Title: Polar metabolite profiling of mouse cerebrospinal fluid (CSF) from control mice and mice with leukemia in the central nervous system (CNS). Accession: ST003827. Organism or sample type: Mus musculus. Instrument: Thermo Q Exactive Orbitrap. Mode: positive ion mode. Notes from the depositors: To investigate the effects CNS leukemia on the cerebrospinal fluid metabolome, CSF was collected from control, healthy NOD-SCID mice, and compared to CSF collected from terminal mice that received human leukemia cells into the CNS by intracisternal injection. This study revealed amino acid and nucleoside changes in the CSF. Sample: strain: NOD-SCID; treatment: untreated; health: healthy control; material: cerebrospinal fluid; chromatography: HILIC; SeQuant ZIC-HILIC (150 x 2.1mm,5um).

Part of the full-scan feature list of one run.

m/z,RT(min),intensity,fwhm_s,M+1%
126.128,0.16,2.7e5,21,-
88.076,0.24,1.3e6,74,-
154.990,0.31,3.9e5,12,-
149.013,0.34,2.1e5,57,-
146.980,0.36,1.5e6,95,-
118.086,0.59,2.5e6,10,-
300.168,0.61,2.3e5,61,-
145.985,0.61,1.6e5,71,-
124.087,0.66,1.3e6,31,-
98.071,0.66,3.8e5,6,-
118.086,0.74,2.4e6,9,-
130.159,0.74,2.2e6,59,-
104.070,0.74,1.3e6,31,-
118.086,0.86,2.6e6,6,-
272.137,0.86,2.0e5,76,-
102.128,0.93,1.3e6,35,-
118.086,1.04,2.6e6,11,-
124.087,1.15,9.7e5,53,-
118.086,1.17,2.6e6,15,-
154.990,1.28,2.9e5,16,-
113.107,1.36,2.1e6,29,-
74.114,1.36,1.4e5,57,-
118.086,1.39,2.5e6,7,-
122.077,1.47,1.6e5,15,-
118.086,1.50,2.7e6,31,-
102.128,1.50,9.7e5,21,-
122.077,1.50,1.4e5,48,-
178.122,1.53,4.3e5,86,-
154.990,1.55,3.3e5,13,-
140.082,1.58,3.0e5,8,-
98.071,1.58,2.2e5,10,-
73.076,1.58,1.5e5,10,-
117.066,1.58,1.5e5,10,-
347.534,1.61,2.1e5,10,77
417.919,1.61,1.5e5,10,94
88.076,1.64,1.1e6,24,-
491.795,1.64,1.0e6,11,57
379.208,1.64,9.8e5,10,40
328.199,1.64,8.8e5,10,57
384.581,1.64,4.3e5,10,89
74.099,1.64,2.7e5,11,-
513.790,1.64,2.4e5,11,-
521.299,1.64,1.8e5,8,-
288.687,1.64,1.7e5,6,-
441.787,1.66,1.7e6,11,46
357.213,1.66,1.6e6,10,44
484.787,1.66,1.5e6,13,58
294.860,1.66,1.1e6,11,69
628.193,1.66,7.8e5,11,54
309.523,1.66,6.7e5,11,53
702.211,1.66,6.4e5,11,55
371.100,1.66,3.8e5,13,37
463.130,1.66,3.5e5,10,-
851.249,1.66,2.9e5,14,-
852.247,1.66,2.6e5,13,-
223.487,1.66,2.5e5,10,-
924.267,1.66,2.4e5,14,-
202.107,1.66,1.9e5,10,-
508.187,1.66,1.7e5,6,-
323.527,1.69,8.3e5,10,66
554.174,1.69,5.5e5,13,51
776.230,1.69,5.1e5,13,70
468.973,1.69,5.1e5,8,-
441.769,1.69,4.7e5,14,59
925.269,1.69,2.7e5,13,73
223.063,1.69,2.6e5,13,-
713.419,1.69,2.0e5,10,-
351.242,1.69,1.8e5,10,-
297.081,1.69,1.8e5,6,-
480.156,1.69,1.7e5,6,-
426.763,1.69,1.6e5,6,-
582.206,1.69,1.6e5,8,-
757.408,1.69,1.5e5,10,-
322.192,1.72,1.6e6,13,32
463.781,1.72,9.5e5,14,63
391.761,1.72,5.0e5,11,40
489.355,1.72,4.3e5,6,-
193.138,1.72,4.0e5,17,-
412.766,1.72,3.8e5,18,-
372.200,1.72,3.6e5,13,-
291.192,1.72,3.3e5,14,-
262.143,1.72,2.9e5,16,-
520.798,1.72,2.7e5,11,-
610.182,1.72,2.5e5,8,-
868.550,1.72,2.4e5,10,-
533.382,1.72,2.0e5,6,-
684.200,1.72,1.8e5,10,-
656.224,1.72,1.8e5,8,-
389.111,1.72,1.5e5,6,-
498.099,1.74,2.3e6,14,26
599.389,1.74,1.9e6,14,39
362.758,1.74,1.0e6,13,52
416.242,1.74,9.1e5,13,-
336.724,1.74,8.0e5,14,28
699.404,1.74,7.1e5,13,35
399.250,1.74,6.7e5,13,-
514.296,1.74,5.9e5,13,-
512.415,1.74,5.1e5,8,-
449.380,1.74,4.7e5,10,-
343.699,1.74,4.4e5,14,-
